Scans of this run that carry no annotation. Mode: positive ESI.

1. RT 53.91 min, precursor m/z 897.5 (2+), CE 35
BEGIN PEAKS
511.1;100.0%
681.4;92.5%
579.5;84.2%
441.5;80.1%
880.2;59.9%
717.5;59.0%
468.3;53.5%
862.6;48.5%
381.4;48.4%
735.5;37.1%
355.5;37.0%
365.4;36.4%
897.2;31.9%
699.6;22.0%
464.3;21.6%
345.4;21.6%
END PEAKS

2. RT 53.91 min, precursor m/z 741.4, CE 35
BEGIN PEAKS
723.2;100.0%
269.2;79.4%
705.5;67.3%
415.4;60.7%
287.2;59.1%
687.2;49.2%
577.2;37.4%
271.2;33.8%
569.3;29.9%
351.2;28.8%
285.3;27.3%
579.5;26.4%
561.1;26.3%
283.1;25.8%
284.1;25.7%
499.4;25.6%
449.3;23.9%
293.3;23.2%
361.3;23.0%
255.1;22.4%
541.3;20.4%
397.2;18.8%
594.7;17.7%
658.3;17.0%
433.5;16.8%
651.5;16.3%
659.7;15.4%
253.2;15.3%
432.7;15.1%
505.4;14.9%
275.2;14.1%
241.4;13.9%
379.4;13.6%
263.1;13.4%
595.5;13.3%
661.5;12.4%
END PEAKS

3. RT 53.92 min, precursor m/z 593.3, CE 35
BEGIN PEAKS
575.2;100.0%
431.3;45.8%
577.0;44.5%
413.4;41.3%
367.3;41.2%
429.2;37.3%
539.7;33.0%
259.3;32.3%
225.0;29.3%
557.6;29.1%
395.2;27.4%
531.4;26.8%
283.3;26.7%
504.3;24.2%
267.5;23.4%
257.3;23.3%
341.4;23.1%
419.6;19.7%
265.0;18.4%
449.7;18.4%
321.2;18.4%
253.3;17.1%
213.0;15.4%
309.3;15.1%
345.2;15.0%
226.1;14.7%
490.3;13.6%
383.7;13.4%
584.3;12.9%
430.1;11.2%
285.5;11.0%
343.4;11.0%
397.5;10.2%
513.2;10.0%
301.3;9.8%
349.4;9.7%
END PEAKS

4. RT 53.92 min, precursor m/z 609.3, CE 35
BEGIN PEAKS
591.4;100.0%
537.9;50.7%
411.3;35.7%
573.6;33.2%
554.9;23.6%
447.2;23.1%
556.0;22.4%
275.4;17.7%
565.6;16.9%
409.1;16.5%
313.3;16.2%
445.2;15.2%
573.0;14.6%
255.2;14.5%
291.1;14.0%
583.8;13.7%
259.2;13.0%
394.2;12.8%
577.2;11.2%
361.1;11.0%
416.3;10.8%
393.2;10.5%
299.1;10.5%
497.0;10.0%
427.4;9.4%
397.2;9.1%
579.4;8.9%
548.9;8.8%
263.4;8.6%
413.5;8.3%
391.7;8.3%
387.2;7.8%
227.5;7.8%
567.2;7.7%
372.8;7.6%
429.4;7.3%
END PEAKS

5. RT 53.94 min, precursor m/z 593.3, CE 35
BEGIN PEAKS
575.3;100.0%
473.1;30.9%
413.3;30.3%
267.3;29.5%
367.1;25.6%
431.4;24.7%
219.2;23.4%
513.1;21.5%
585.1;20.3%
199.3;18.0%
203.2;17.2%
577.0;16.8%
299.1;16.7%
283.2;15.5%
584.1;14.1%
414.2;13.6%
259.0;13.1%
427.4;12.9%
293.3;12.9%
180.9;11.8%
411.3;11.7%
486.2;11.0%
211.2;10.6%
418.1;10.1%
415.4;9.6%
561.4;9.6%
254.8;9.3%
359.8;9.2%
395.5;9.1%
305.3;8.8%
558.0;8.5%
549.9;8.2%
214.3;8.1%
429.3;7.9%
315.3;7.9%
281.3;7.9%
END PEAKS

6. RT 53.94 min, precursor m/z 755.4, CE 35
BEGIN PEAKS
737.3;100.0%
429.3;47.9%
714.8;44.0%
641.4;42.6%
736.6;32.8%
609.2;32.4%
711.2;32.0%
255.1;31.7%
267.5;31.1%
593.2;30.2%
536.1;26.2%
532.1;25.8%
560.4;22.7%
664.9;22.7%
695.8;19.6%
345.3;18.9%
584.2;18.9%
447.4;18.4%
719.5;17.6%
693.7;15.8%
540.0;15.5%
614.4;15.2%
391.4;15.1%
405.2;15.0%
591.2;14.5%
555.7;14.4%
359.4;14.2%
620.4;13.3%
709.0;12.9%
718.7;12.8%
474.5;12.0%
635.4;11.8%
724.1;11.7%
694.5;11.7%
727.1;11.5%
521.4;11.1%
END PEAKS

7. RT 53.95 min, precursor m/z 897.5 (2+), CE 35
BEGIN PEAKS
880.6;100.0%
718.4;91.5%
468.2;70.8%
393.1;57.4%
323.3;56.1%
692.7;45.9%
1438.8;44.8%
307.3;44.4%
797.9;43.1%
879.9;38.6%
862.7;36.4%
897.7;31.5%
428.2;26.8%
557.2;24.8%
593.5;22.9%
END PEAKS

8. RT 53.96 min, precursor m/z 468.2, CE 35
BEGIN PEAKS
450.2;100.0%
432.2;23.1%
306.1;15.4%
414.3;8.6%
270.2;6.9%
144.0;6.7%
288.2;6.5%
END PEAKS

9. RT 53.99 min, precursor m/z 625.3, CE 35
BEGIN PEAKS
607.3;100.0%
283.5;60.5%
486.3;46.6%
325.2;44.4%
313.3;43.1%
305.1;40.5%
271.1;39.9%
463.2;36.8%
261.3;33.9%
361.4;33.8%
299.4;33.2%
445.2;32.2%
391.2;31.8%
521.3;31.6%
183.2;28.3%
577.6;26.3%
423.4;24.0%
339.5;22.7%
390.3;22.4%
554.9;20.4%
287.4;20.0%
277.6;19.7%
359.3;18.3%
293.5;17.7%
582.5;17.3%
545.2;16.7%
343.2;16.3%
349.3;16.2%
466.0;16.1%
602.9;15.9%
447.1;14.6%
353.3;14.0%
427.5;13.9%
564.3;13.9%
581.6;13.3%
593.0;12.5%
END PEAKS

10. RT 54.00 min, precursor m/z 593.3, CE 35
BEGIN PEAKS
575.3;100.0%
431.4;46.0%
447.4;39.6%
535.2;35.7%
413.2;33.1%
576.9;29.3%
533.0;28.8%
429.0;27.8%
415.3;24.9%
376.9;24.7%
281.4;24.5%
367.4;23.4%
557.4;21.6%
229.2;21.4%
539.2;19.8%
301.2;17.4%
344.3;16.7%
255.4;16.5%
411.6;14.4%
473.4;14.1%
225.2;13.7%
343.3;13.4%
513.7;13.4%
251.1;12.8%
403.0;12.3%
299.3;11.9%
417.3;11.9%
405.4;11.6%
445.3;11.4%
185.2;11.3%
540.0;10.7%
187.3;10.5%
265.1;10.4%
522.2;10.1%
351.4;10.1%
395.3;9.4%
END PEAKS

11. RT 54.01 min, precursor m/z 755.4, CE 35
BEGIN PEAKS
737.4;100.0%
634.4;92.2%
577.6;70.2%
728.0;61.1%
557.1;58.0%
575.3;48.4%
402.4;47.0%
545.5;46.2%
591.2;44.8%
297.4;43.8%
592.3;38.5%
723.1;37.1%
618.5;36.7%
467.0;35.5%
736.7;35.1%
593.3;34.1%
301.3;30.7%
299.3;29.9%
528.2;28.5%
251.3;28.3%
489.3;27.9%
305.3;27.4%
633.2;26.9%
701.3;25.3%
428.3;24.7%
695.4;23.3%
445.2;23.1%
304.6;22.6%
419.0;21.5%
609.4;21.3%
281.0;21.2%
653.4;20.6%
233.1;20.4%
691.1;20.2%
271.6;20.0%
504.4;19.8%
END PEAKS

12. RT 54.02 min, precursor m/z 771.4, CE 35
BEGIN PEAKS
468.2;100.0%
469.2;15.3%
450.2;13.3%
466.3;5.7%
752.4;2.8%
306.1;2.6%
451.4;2.4%
END PEAKS

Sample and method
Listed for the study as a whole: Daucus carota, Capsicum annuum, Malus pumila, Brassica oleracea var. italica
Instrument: LTQ-FT (Thermo Fisher Scientific)
Sample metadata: organism: Capsicum annuum; tissue: fruit; isolate: KDRI2022_SE62_KP009
Title: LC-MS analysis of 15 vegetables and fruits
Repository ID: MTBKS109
